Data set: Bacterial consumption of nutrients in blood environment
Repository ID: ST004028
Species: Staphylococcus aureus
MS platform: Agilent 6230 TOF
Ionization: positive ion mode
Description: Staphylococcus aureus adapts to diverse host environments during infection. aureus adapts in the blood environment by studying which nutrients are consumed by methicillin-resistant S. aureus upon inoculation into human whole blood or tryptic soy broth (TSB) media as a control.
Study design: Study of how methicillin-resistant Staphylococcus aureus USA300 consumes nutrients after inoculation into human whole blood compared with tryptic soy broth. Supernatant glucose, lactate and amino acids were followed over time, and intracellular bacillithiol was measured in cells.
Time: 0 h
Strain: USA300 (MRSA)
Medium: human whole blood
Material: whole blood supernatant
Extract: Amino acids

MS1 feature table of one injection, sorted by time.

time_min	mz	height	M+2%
0.35	166.102	8.1e3	-
0.38	280.162	1.0e4	-
0.42	466.336	8.9e3	-
0.45	540.336	8.4e3	-
0.47	164.093	1.2e4	-
0.48	534.436	9.2e3	-
0.48	350.150	8.2e3	-
0.50	364.331	8.7e3	-
0.52	270.111	9.0e3	-
0.57	369.266	1.0e4	-
0.57	356.301	8.0e3	-
0.58	400.135	7.9e3	-
0.63	142.111	8.0e3	-
0.73	433.075	2.3e4	-
0.73	438.030	1.9e4	-
0.73	228.033	1.3e4	-
0.73	454.006	8.7e3	-
0.75	223.079	4.3e4	-
0.75	206.053	1.0e4	-
0.75	428.122	9.3e3	-
0.75	452.388	9.1e3	-
0.77	256.179	1.2e4	-
0.77	248.074	8.7e3	-
0.80	249.058	1.3e4	-
0.82	295.218	9.7e3	-
0.82	512.278	9.6e3	-
0.82	224.104	8.8e3	-
0.83	265.103	1.9e4	-
0.83	174.139	1.1e4	-
0.83	419.311	9.6e3	-
0.85	206.142	1.7e4	-
0.85	365.172	1.5e4	-
0.85	270.106	1.5e4	-
0.85	519.351	1.5e4	-
0.85	459.318	1.4e4	-
0.85	333.303	1.3e4	-
0.85	426.197	1.2e4	-
0.85	350.147	1.2e4	-
0.85	285.101	1.1e4	-
0.85	701.334	1.1e4	-
